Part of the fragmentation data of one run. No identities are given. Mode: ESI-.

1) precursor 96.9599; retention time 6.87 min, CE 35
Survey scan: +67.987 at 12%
61.932: 1%
78.959: 43%
79.957: 44%
79.979: 2%
96.960: 100%

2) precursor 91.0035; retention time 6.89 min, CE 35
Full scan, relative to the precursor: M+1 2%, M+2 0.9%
59.962: 96%
79.072: 100%

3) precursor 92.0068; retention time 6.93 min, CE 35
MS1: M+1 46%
52.796: 79%
54.217: 75%
58.059: 82%
66.618: 82%
78.766: 78%
81.896: 100%

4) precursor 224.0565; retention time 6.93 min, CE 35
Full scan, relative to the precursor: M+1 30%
53.985: 4%
58.030: 6%
72.015: 4%
107.037: 8%
122.024: 10%
123.032: 100%
138.020: 9%
142.092: 5%
148.040: 16%
150.056: 7%
165.043: 21%
177.903: 4%
180.066: 27%
210.015: 4%
213.829: 4%

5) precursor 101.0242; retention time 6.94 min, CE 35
60.070: 100%

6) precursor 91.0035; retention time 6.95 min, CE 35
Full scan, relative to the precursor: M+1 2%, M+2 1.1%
51.905: 78%
55.922: 85%
56.925: 76%
58.931: 88%
59.057: 93%
59.947: 80%
61.069: 88%
63.984: 72%
63.994: 93%
64.026: 77%
64.926: 83%
71.085: 87%
71.966: 87%
74.058: 95%
75.877: 86%
75.881: 96%
77.993: 84%
81.080: 90%
82.917: 100%
85.923: 95%

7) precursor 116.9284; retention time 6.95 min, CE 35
71.050: 2%
73.029: 7%
99.926: 100%
116.928: 85%

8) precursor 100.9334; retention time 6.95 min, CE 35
58.069: 29%
100.933: 100%

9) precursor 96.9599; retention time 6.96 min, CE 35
53.082: 1%
78.959: 41%
79.957: 42%
96.960: 100%

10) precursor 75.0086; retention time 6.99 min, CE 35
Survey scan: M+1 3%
50.374: 8%
53.678: 8%
62.608: 8%
67.712: 9%
75.008: 100%

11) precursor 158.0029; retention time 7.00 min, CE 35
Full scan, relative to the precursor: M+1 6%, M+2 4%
71.073: 47%
73.908: 53%
79.984: 48%
89.024: 71%
158.003: 100%

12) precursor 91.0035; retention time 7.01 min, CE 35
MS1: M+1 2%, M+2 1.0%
65.001: 100%
79.086: 95%
80.986: 89%

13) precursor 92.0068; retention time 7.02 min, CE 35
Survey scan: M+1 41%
56.833: 83%
58.068: 100%
59.781: 74%
80.495: 91%

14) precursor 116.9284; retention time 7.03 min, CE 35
73.029: 6%
99.925: 100%
116.928: 91%

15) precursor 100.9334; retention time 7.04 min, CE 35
51.911: 47%
57.034: 69%
83.931: 94%
100.933: 100%

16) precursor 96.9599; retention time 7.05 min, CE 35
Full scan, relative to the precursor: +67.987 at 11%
51.033: 1%
61.917: 2%
78.959: 43%
79.957: 47%
96.960: 100%

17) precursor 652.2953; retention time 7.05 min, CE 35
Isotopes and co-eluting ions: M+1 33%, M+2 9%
102.102: 43%
115.051: 85%
128.007: 38%
128.035: 46%
131.082: 100%
206.986: 37%
213.092: 40%
228.235: 42%
241.047: 36%
248.928: 36%
262.120: 68%
491.226: 78%

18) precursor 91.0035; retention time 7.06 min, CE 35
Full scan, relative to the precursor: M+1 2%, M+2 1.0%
50.957: 69%
53.731: 76%
61.765: 81%
61.862: 73%
88.519: 100%

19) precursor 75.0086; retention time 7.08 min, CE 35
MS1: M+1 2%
50.819: 8%
75.008: 100%

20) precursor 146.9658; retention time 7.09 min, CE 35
61.988: 100%
101.024: 3%
102.932: 6%
137.872: 2%

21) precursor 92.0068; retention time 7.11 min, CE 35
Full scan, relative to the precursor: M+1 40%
70.067: 100%
80.181: 87%
81.908: 91%

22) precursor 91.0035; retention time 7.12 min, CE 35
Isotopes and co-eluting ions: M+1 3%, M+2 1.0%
51.138: 96%
53.219: 100%
60.451: 85%
64.066: 95%
64.207: 92%

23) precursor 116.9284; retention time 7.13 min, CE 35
73.029: 7%
99.925: 100%
100.926: 3%
116.928: 81%

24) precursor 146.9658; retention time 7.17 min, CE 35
61.988: 100%
102.932: 4%

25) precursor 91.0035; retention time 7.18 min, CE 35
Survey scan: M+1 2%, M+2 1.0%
57.317: 76%
58.716: 76%
74.295: 100%
78.472: 76%
83.027: 82%

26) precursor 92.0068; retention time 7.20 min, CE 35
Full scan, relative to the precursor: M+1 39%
55.277: 97%
57.093: 84%
63.153: 100%
63.568: 89%

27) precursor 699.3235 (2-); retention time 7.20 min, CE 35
56.183: 8%
60.501: 7%
64.730: 8%
66.266: 7%
73.040: 44%
96.009: 22%
96.052: 9%
98.025: 15%
109.979: 8%
134.755: 8%
145.098: 19%
173.535: 47%
173.545: 19%
198.161: 19%
242.151: 100%
250.083: 22%
252.761: 9%
268.131: 10%
303.271: 8%
309.634: 8%
339.166: 16%
352.050: 10%
356.961: 11%
366.178: 12%
411.172: 14%
499.976: 9%
869.761: 9%

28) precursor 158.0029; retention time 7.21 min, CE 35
61.054: 55%
61.988: 65%
78.003: 48%
107.024: 55%
134.043: 49%
158.003: 100%

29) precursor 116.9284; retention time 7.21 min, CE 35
73.029: 7%
99.925: 100%
100.926: 3%
116.928: 91%

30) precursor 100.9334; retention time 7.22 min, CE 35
78.514: 21%
81.111: 25%
83.931: 52%
100.933: 100%

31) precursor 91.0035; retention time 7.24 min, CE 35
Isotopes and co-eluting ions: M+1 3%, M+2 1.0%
55.095: 100%
61.564: 92%
64.470: 100%
72.117: 94%
77.668: 86%

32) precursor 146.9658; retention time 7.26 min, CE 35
59.014: 2%
61.988: 100%
102.932: 4%
102.938: 3%
128.008: 2%

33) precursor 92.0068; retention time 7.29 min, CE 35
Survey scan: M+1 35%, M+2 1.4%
54.004: 75%
59.240: 80%
59.339: 79%
61.306: 80%
64.444: 78%
65.373: 74%
67.625: 72%
78.897: 71%
89.715: 100%

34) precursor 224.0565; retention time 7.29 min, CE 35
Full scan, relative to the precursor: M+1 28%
58.030: 9%
66.057: 5%
95.915: 5%
107.037: 12%
122.025: 16%
123.032: 100%
124.040: 37%
138.019: 7%
145.962: 6%
148.040: 15%
150.056: 10%
150.954: 7%
165.043: 35%
180.066: 32%
224.056: 13%

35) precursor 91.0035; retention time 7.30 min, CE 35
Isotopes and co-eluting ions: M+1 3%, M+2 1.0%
60.546: 100%
64.041: 91%
73.638: 100%
86.457: 87%

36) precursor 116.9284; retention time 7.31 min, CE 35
73.029: 6%
99.926: 100%
100.926: 2%
116.928: 84%

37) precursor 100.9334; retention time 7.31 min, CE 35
83.931: 66%
100.933: 100%

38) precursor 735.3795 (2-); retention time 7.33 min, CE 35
52.505: 9%
62.283: 9%
64.785: 9%
76.100: 9%
77.839: 9%
81.677: 9%
95.679: 9%
124.467: 10%
141.491: 11%
145.098: 19%
173.538: 98%
179.422: 9%
184.073: 11%
208.453: 9%
241.094: 19%
242.151: 100%
291.903: 11%
300.578: 11%
342.971: 9%
379.020: 10%
466.458: 9%
534.293: 17%
873.265: 14%
882.128: 11%
978.044: 11%
1194.982: 10%
1207.353: 10%
1393.800: 15%

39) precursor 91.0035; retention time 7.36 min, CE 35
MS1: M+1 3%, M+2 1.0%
56.401: 100%
61.268: 89%
65.036: 92%
76.108: 92%

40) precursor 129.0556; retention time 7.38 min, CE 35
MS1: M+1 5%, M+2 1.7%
50.952: 7%
56.905: 6%
84.966: 7%
85.029: 9%
97.931: 10%
98.939: 100%
129.056: 7%

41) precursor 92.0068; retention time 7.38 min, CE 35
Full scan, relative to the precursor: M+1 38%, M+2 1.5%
56.949: 88%
57.805: 96%
61.970: 100%
64.409: 82%

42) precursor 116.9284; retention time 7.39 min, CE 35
73.029: 5%
99.925: 100%
100.926: 2%
116.928: 87%

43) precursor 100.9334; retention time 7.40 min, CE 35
58.958: 37%
69.053: 34%
83.931: 49%
100.933: 100%

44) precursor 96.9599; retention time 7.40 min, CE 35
52.001: 2%
78.959: 54%
79.957: 43%
96.960: 100%

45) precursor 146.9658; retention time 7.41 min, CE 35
57.965: 3%
61.988: 100%
70.893: 3%
82.972: 3%
90.119: 3%
95.060: 3%
101.024: 3%
102.931: 4%
104.086: 3%

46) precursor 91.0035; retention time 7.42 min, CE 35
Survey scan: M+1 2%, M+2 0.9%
53.008: 83%
55.220: 92%
60.102: 89%
61.560: 86%
67.344: 99%
72.704: 97%
73.486: 100%

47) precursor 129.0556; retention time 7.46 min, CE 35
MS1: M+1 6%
61.988: 7%
85.029: 10%
98.939: 100%
112.144: 6%

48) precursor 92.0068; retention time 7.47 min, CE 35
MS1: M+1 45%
59.224: 75%
59.311: 90%
59.945: 76%
61.537: 86%
66.036: 74%
75.313: 97%
76.325: 71%
86.561: 100%

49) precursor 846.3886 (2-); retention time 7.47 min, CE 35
73.040: 23%
96.009: 21%
97.040: 13%
109.017: 40%
113.072: 19%
115.051: 100%
127.051: 12%
128.035: 11%
138.056: 5%
145.062: 29%
153.103: 5%
173.535: 29%
173.544: 15%
180.103: 8%
181.098: 42%
224.140: 12%
225.088: 24%
237.136: 7%
238.119: 6%
241.167: 5%
255.147: 8%
256.145: 10%
277.167: 8%
295.177: 6%
339.167: 13%
384.204: 17%
402.214: 28%
403.216: 6%

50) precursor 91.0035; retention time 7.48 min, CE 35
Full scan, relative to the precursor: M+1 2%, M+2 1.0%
56.429: 100%
61.310: 95%
78.828: 87%

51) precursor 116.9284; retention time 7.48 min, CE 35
73.029: 6%
99.925: 100%
100.926: 2%
116.928: 87%

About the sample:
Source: Homo sapiens
MS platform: Thermo Fusion Tribrid Orbitrap
Study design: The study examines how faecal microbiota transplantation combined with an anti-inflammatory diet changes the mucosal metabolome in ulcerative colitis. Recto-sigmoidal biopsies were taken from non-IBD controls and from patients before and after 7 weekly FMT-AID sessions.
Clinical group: ulcerative colitis
Treatment: before FMT-AID
Material: colon biopsy
Sample: chromatography: Reversed phase; ACQUITY UPLC CSH C18 (100 x 1 mm, 1.7 um); factor: Pre-FMT
Data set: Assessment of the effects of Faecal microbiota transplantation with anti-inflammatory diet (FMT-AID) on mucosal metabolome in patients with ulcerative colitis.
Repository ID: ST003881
